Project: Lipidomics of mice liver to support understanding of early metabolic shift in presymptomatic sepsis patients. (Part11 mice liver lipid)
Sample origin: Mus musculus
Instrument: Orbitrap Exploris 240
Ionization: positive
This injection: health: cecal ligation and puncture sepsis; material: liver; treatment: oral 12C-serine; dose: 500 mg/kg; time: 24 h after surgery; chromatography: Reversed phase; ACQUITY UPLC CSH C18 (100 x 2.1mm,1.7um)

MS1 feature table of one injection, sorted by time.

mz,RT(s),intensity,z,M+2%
866.816,991,3.3e5,1,-
841.726,991,2.1e5,1,-
706.586,991,1.7e5,1,-
953.836,992,3.0e5,-,-
957.789,992,2.7e5,1,35
1008.894,992,2.1e5,1,43
973.763,992,1.9e5,1,-
978.847,992,1.6e5,1,-
888.802,993,8.2e5,1,-
909.731,993,3.7e5,1,24
1211.840,993,3.2e5,2,-
893.757,993,4.9e5,1,19
914.817,993,3.1e5,1,-
272.944,993,1.3e5,-,-
919.772,994,2.0e5,1,-
778.915,998,1.5e5,-,-
723.535,999,2.8e5,-,-
1248.850,999,1.9e5,2,-
660.489,999,1.5e5,-,-
892.833,999,1.5e6,1,-
760.463,999,1.7e5,-,-
432.280,999,1.7e5,-,-
796.581,999,1.7e5,-,-
760.225,999,1.7e5,-,-
704.516,999,1.7e5,-,-
891.815,999,1.6e5,-,-
672.411,999,1.4e5,-,-
1007.724,999,1.3e5,-,-
880.831,1000,1.2e6,1,12
829.725,1000,8.8e5,1,17
866.819,1000,4.2e5,1,-
917.828,1000,4.1e5,-,-
845.700,1000,3.7e5,1,-
966.732,1000,1.7e5,-,-
840.127,1000,1.5e5,-,-
424.897,1000,1.5e5,-,-
898.675,1000,1.5e5,-,-
695.023,1000,1.4e5,-,-
798.594,1000,1.3e5,-,-
949.760,1001,6.2e5,1,27
956.862,1001,4.7e5,1,-
992.741,1001,2.6e5,-,-
943.843,1001,2.1e5,-,-
804.489,1001,2.0e5,-,-
528.411,1001,2.0e5,-,-
789.577,1001,1.9e5,1,-
750.556,1001,1.7e5,-,-
356.909,1001,1.7e5,-,-
609.380,1001,1.5e5,-,-
955.707,1001,1.5e5,-,-
202.078,1001,1.3e6,1,-
984.895,1001,1.1e6,1,26
933.789,1001,1.0e6,1,21
970.879,1001,4.1e5,1,-
203.086,1001,2.4e5,-,-
759.231,1001,1.7e5,-,-
662.833,1001,1.5e5,-,-
975.762,1001,1.4e5,-,-
709.516,1003,1.5e5,-,-
1286.360,1005,2.2e5,2,-
843.741,1008,2.0e5,1,-
890.816,1009,1.9e5,-,-
894.849,1009,3.7e5,1,22
864.800,1009,1.8e5,1,-
946.880,1009,1.8e5,1,-
916.832,1009,1.5e5,-,-
838.785,1010,3.3e5,1,-
680.633,1011,8.5e5,1,14
696.607,1011,4.3e5,1,15
278.893,1011,2.2e5,-,-
703.709,1011,1.9e5,-,-
675.678,1011,1.5e6,1,12
1354.251,1011,6.2e5,1,53
1337.264,1011,3.9e5,-,-
1332.317,1011,3.9e5,-,-
1026.995,1011,2.4e5,1,-
1316.295,1011,2.0e5,1,45
757.692,1012,2.5e5,-,-
1360.378,1015,1.4e5,2,-
909.788,1016,4.8e5,1,23
930.848,1016,4.0e5,1,-
935.805,1016,2.2e5,1,-
986.910,1016,2.0e5,1,-
904.832,1017,7.8e5,1,-
852.801,1017,6.8e5,1,19
878.817,1017,6.7e5,1,-
960.895,1017,4.4e5,1,24
883.772,1017,3.7e5,1,25
934.879,1017,3.6e5,1,29
925.762,1017,2.6e5,1,27
899.745,1017,2.1e5,1,24
908.864,1017,4.3e5,1,18
857.757,1017,4.2e5,1,21
873.730,1017,2.1e5,1,-
866.817,1023,1.4e5,1,-
901.762,1032,1.4e5,1,-
880.833,1033,4.3e5,1,31
885.788,1033,2.6e5,1,18
936.896,1033,2.4e5,1,24
908.864,1046,3.3e5,1,24
913.820,1046,1.9e5,1,-
964.927,1046,1.9e5,1,-
936.895,1060,1.4e5,1,-
459.362,1084,1.4e5,-,-
758.569,1129,1.4e5,-,-
473.377,1133,1.5e5,-,-
839.624,1133,1.4e5,-,-
798.262,1144,1.4e5,-,-
371.241,1185,6.7e5,-,-
228.105,1187,9.0e5,-,-
897.666,1194,1.4e5,-,-
753.560,1209,1.4e5,-,-
584.473,1213,1.4e5,-,-
214.090,1214,1.5e5,-,-
294.939,1216,2.3e5,-,-
245.100,1228,2.1e5,-,-
721.579,1229,3.9e5,-,-
643.485,1230,1.4e5,-,-
869.147,1233,1.3e5,-,-
372.244,1235,1.5e5,-,-
797.929,1244,1.4e5,-,-
716.520,1244,1.4e5,1,-
685.436,1244,2.3e5,-,-
722.582,1247,1.9e5,-,-
811.105,1250,1.4e5,-,-
243.942,1252,2.5e5,-,-
892.542,1254,1.5e5,-,-
277.910,1254,1.6e5,-,-
345.898,1255,1.8e5,-,-
216.923,1258,5.0e5,-,-
218.920,1258,1.7e5,-,-
447.904,1258,1.5e5,-,-
360.363,1259,1.3e6,1,4
420.885,1259,2.8e5,-,-
488.873,1259,2.1e5,-,-
556.860,1259,2.1e5,-,-
352.898,1259,1.8e5,-,-
332.331,1259,1.5e5,1,-
624.847,1259,1.9e5,-,-
692.835,1259,1.9e5,-,-
569.434,1259,1.5e5,-,-
295.957,1260,4.4e5,-,-
217.105,1260,2.5e5,-,-
310.009,1260,1.5e5,-,-
760.822,1260,1.3e5,-,-
758.570,1261,3.1e5,-,-
242.121,1261,2.9e5,-,-
340.932,1261,1.4e5,-,-
430.914,1261,1.0e6,1,-
362.926,1261,6.7e5,1,-
498.901,1261,6.4e5,1,-
566.889,1261,6.0e5,-,-
634.876,1261,5.1e5,-,-
272.944,1261,5.0e5,1,14
395.411,1261,3.2e5,1,-
242.925,1261,3.1e5,-,-
770.851,1261,2.9e5,-,-
838.840,1261,2.6e5,-,-
680.869,1261,2.3e5,1,-
446.888,1261,2.2e5,-,-
544.894,1261,2.2e5,1,18
304.895,1261,1.9e5,-,-
346.009,1261,1.8e5,-,-
497.480,1261,1.6e5,2,-
748.856,1261,1.6e5,1,-
440.870,1261,1.4e5,-,-
816.843,1261,1.3e5,-,-
378.900,1261,1.3e5,-,-
288.922,1262,7.2e5,-,-
702.863,1262,4.4e5,1,-
408.919,1262,3.7e5,1,14
424.897,1262,3.4e5,-,-
492.884,1262,2.6e5,-,-
628.859,1262,2.3e5,1,-
696.846,1262,2.2e5,1,-
476.907,1262,2.1e5,-,-
612.882,1262,2.0e5,1,-
906.826,1262,1.9e5,-,-
764.834,1262,1.7e5,-,-
220.935,1262,1.6e5,-,-
832.821,1262,1.6e5,1,-
356.909,1262,1.5e5,-,-
582.863,1262,1.5e5,-,-
650.850,1262,1.4e5,-,-
572.846,1262,1.4e5,-,-
560.871,1263,2.2e5,-,-
300.895,1263,1.9e5,-,-
504.859,1263,1.4e5,-,-
436.871,1263,1.5e5,-,-
232.908,1264,1.4e5,-,-
368.883,1264,1.3e5,-,-
294.878,1268,1.3e5,-,-
513.843,1269,4.7e5,-,-
379.014,1270,2.4e5,1,-
786.601,1271,3.2e5,1,-
758.570,1271,2.5e5,1,-
758.569,1274,6.9e5,1,26
782.569,1274,1.6e5,-,-
784.584,1274,1.5e5,-,-
